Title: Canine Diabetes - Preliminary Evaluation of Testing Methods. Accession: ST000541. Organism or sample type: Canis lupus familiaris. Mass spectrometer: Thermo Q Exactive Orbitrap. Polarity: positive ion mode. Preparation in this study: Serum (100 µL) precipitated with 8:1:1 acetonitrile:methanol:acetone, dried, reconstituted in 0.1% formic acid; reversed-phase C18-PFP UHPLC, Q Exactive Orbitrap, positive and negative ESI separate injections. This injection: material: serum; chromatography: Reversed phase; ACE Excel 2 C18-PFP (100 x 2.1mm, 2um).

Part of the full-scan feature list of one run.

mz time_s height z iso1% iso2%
143.9965 282 2.3e6 - - -
100.0756 296 2.3e6 1 7 -
102.9702 314 2.8e6 - - -
84.9596 315 1.7e6 - - -
222.0789 334 1.9e6 1 9 1
268.1033 338 7.0e6 1 10 1
222.0789 349 3.2e6 1 9 4
182.9848 351 2.8e6 1 6 -
229.1541 352 8.0e6 1 11 1
198.2086 354 2.4e7 2 27 -
132.4750 354 1.2e7 3 27 -
395.4098 354 1.9e6 1 26 4
202.1796 358 2.3e6 1 12 1
99.5311 365 7.6e6 - - -
291.0690 365 2.4e6 1 11 -
137.0456 365 4.6e7 1 5 -
269.0872 365 2.4e7 1 11 1
83.0603 365 3.5e6 - - -
234.1152 366 1.3e7 1 11 4
130.0497 366 5.7e6 1 6 1
284.0981 373 7.9e6 - - -
306.0798 373 4.0e6 - - -
152.0564 373 2.9e6 1 5 -
79.0178 373 1.9e6 - - -
172.1057 374 2.7e7 1 3 -
126.1006 374 3.0e6 - - -
103.0539 374 2.1e6 1 13 -
166.0859 374 5.8e8 1 10 1
120.0806 374 8.3e7 1 9 -
149.0594 374 3.7e6 1 9 -
131.0490 374 2.8e6 1 8 -
125.9861 374 4.5e6 - - -
188.0676 374 3.6e6 1 9 -
83.0603 374 6.4e6 1 6 -
140.0452 381 2.1e7 1 5 -
256.0920 381 2.8e6 - - -
278.0739 381 1.9e6 - - -
212.0912 383 3.6e6 1 11 1
140.0679 388 1.4e6 1 6 -
209.0915 389 2.3e7 1 11 1
192.0650 389 2.3e6 1 11 -
171.1124 397 2.7e6 1 8 -
220.1173 397 2.1e6 1 9 -
217.1041 398 2.6e6 1 9 1
195.1221 398 1.9e6 1 8 1
218.1381 400 1.3e7 1 11 1
146.1172 403 2.6e6 1 7 -
135.1013 409 1.6e6 1 7 -
189.1017 410 2.2e6 1 11 -
177.1018 411 9.7e6 1 11 1
160.0753 411 9.5e6 1 11 1
81.5205 412 5.1e6 - - -
251.0768 413 1.4e6 1 12 -
130.0649 416 4.6e7 1 10 -
81.5204 417 5.4e6 - - -
81.5204 418 5.4e6 - - -
98.5120 419 4.8e6 - - -
81.5204 420 5.4e6 - - -
81.5204 423 5.5e6 - - -
114.0912 424 5.1e6 1 8 -
210.0755 424 2.1e6 1 12 1
81.5204 426 5.7e6 - - -
160.0965 426 1.7e6 1 8 -
161.0627 428 8.8e6 1 7 5
178.0892 428 8.4e6 1 7 5
81.5204 429 5.8e6 - - -
236.0944 431 2.2e6 1 9 4
81.5204 432 6.3e6 - - -
134.0961 432 6.0e6 1 10 -
81.5204 433 6.0e6 - - -
81.5204 434 6.3e6 - - -
81.5204 436 6.3e6 - - -
192.0684 436 1.6e6 1 7 4
158.1172 437 7.4e6 1 9 -
81.5204 438 6.5e6 - - -
144.1380 439 4.6e6 1 8 -
81.5204 439 6.6e6 - - -
300.2008 439 1.7e6 1 14 2
150.1274 439 2.3e6 1 11 -
261.1437 440 2.0e6 1 12 1
232.1537 441 1.8e6 1 13 1
302.1953 442 2.3e6 1 16 2
262.0138 445 1.5e6 1 13 4
240.0318 445 1.3e7 1 11 4
192.0686 445 2.9e6 1 7 4
160.0754 445 1.7e6 1 12 -
189.5249 445 1.7e6 2 16 -
143.0727 445 2.4e6 1 7 -
144.0806 445 1.8e6 1 11 -
202.0858 446 1.4e8 1 13 1
83.0603 446 8.6e6 1 5 -
111.0390 446 7.3e6 1 0 -
232.1537 446 5.1e6 1 11 2
224.0676 446 2.2e6 1 12 -
81.5205 447 6.0e6 - - -
152.0359 448 1.9e6 2 14 -
81.5204 449 7.4e6 - - -
229.1176 451 2.2e6 1 10 1
218.0806 451 3.3e7 1 13 1
344.2268 451 2.1e6 1 16 2
174.0545 453 3.5e7 1 11 1
149.1169 454 1.8e6 - - -
81.5204 455 7.5e6 - - -
171.0988 455 2.3e6 - - -
229.1176 456 6.3e6 1 10 1
140.0679 456 1.7e6 - - -
208.1150 457 7.5e7 1 16 -
191.0889 457 1.8e7 1 13 -
117.0562 457 2.0e6 1 10 -
227.0783 457 1.1e7 - - -
412.2047 457 1.6e6 1 36 -
289.0490 457 1.5e6 1 15 -
205.0967 457 9.4e8 1 12 1
188.0702 457 2.4e8 1 12 1
409.1858 457 1.1e7 1 26 4
159.0913 457 6.6e6 1 10 -
167.0124 457 5.6e6 1 6 -
130.0645 457 5.0e6 1 9 -
146.0597 457 4.4e6 1 8 -
132.0805 457 3.5e6 1 10 -
118.0648 457 1.9e6 1 6 -
118.0860 458 3.6e6 - - -
160.0755 458 1.9e6 1 10 -
144.0805 458 1.7e6 1 14 -
83.0603 458 1.4e7 1 5 -
111.0390 459 9.5e6 - - -
81.5204 459 6.5e6 - - -
140.0679 460 1.6e6 1 5 -
190.0493 461 2.2e7 1 11 1
388.2529 462 1.8e6 1 17 3
90.5258 463 2.2e7 - - -
91.0273 465 1.5e6 - - -
216.1014 471 1.5e6 1 15 -
198.1061 473 1.9e7 1 8 1
305.0946 478 2.4e6 1 17 5
263.1019 479 1.4e6 1 15 -
246.1693 480 3.2e6 1 13 2
174.1121 483 3.7e6 1 8 1
220.1153 486 4.9e6 1 15 1
217.0967 486 5.0e7 1 13 1
144.0804 486 4.1e6 1 10 -
246.1693 487 1.5e7 1 13 1
234.0577 492 4.5e6 1 13 4
174.1121 494 2.4e7 1 9 1
147.5596 494 4.4e6 1 1 2
128.1068 494 3.9e6 1 7 -
132.1017 494 3.1e6 1 6 -
156.1016 494 3.1e6 1 9 -
168.0728 494 1.7e6 2 14 -
194.0807 496 7.3e6 1 10 1
157.5439 496 1.9e6 2 16 -
81.5204 504 9.1e6 - - -
143.0324 507 1.9e6 - - -
206.0841 507 9.4e7 1 9 4
163.5456 507 1.5e7 2 14 -
83.0603 507 9.8e6 1 5 -
164.0736 507 9.1e6 1 6 4
130.0497 507 8.4e6 1 5 1
147.0471 507 6.5e6 1 6 5
225.0573 507 4.5e6 2 18 -
118.0683 507 4.4e6 1 6 5
160.0788 507 3.7e6 1 7 5
152.0377 507 3.6e6 2 11 -
188.0735 507 2.1e6 1 7 6
184.0588 507 1.4e6 - - -
134.0445 510 1.4e7 1 4 1
178.0342 510 2.6e6 1 6 1
149.5207 511 5.8e6 1 1 2
251.1019 516 1.9e6 1 12 -
212.1177 520 2.4e6 1 14 -
167.0827 521 1.3e7 1 7 -
163.1325 526 1.8e7 1 9 1
185.1144 526 1.2e7 1 8 1
180.1590 526 2.0e6 1 8 -
107.0702 526 2.0e6 1 4 -
208.0963 526 2.7e6 1 12 1
233.0914 532 6.5e6 1 13 1
81.5204 533 1.1e7 1 0 -
239.0883 535 1.5e6 1 12 2
89.5066 539 1.4e6 - - -
178.0858 543 7.7e7 1 11 1
132.0805 543 2.3e7 1 9 -
134.0961 543 1.5e6 1 10 -
89.5066 544 1.4e6 - - -
247.1071 551 3.7e6 1 14 2
352.1646 552 5.0e6 1 23 3
155.0594 553 2.1e6 2 14 -
206.0807 554 7.4e6 1 13 1
163.5439 554 3.0e6 2 16 -
171.1488 559 2.4e6 1 9 -
191.1273 560 3.3e6 1 10 -
213.1092 561 3.5e6 1 10 1
220.0997 561 1.3e7 1 9 4
170.5534 561 3.9e6 2 14 -
89.5066 565 1.4e6 - - -
200.0701 575 7.7e6 1 12 1
214.0857 575 2.3e6 1 15 -
89.5066 575 1.5e6 - - -
89.5066 578 1.4e6 - - -
89.5066 584 1.4e6 - - -
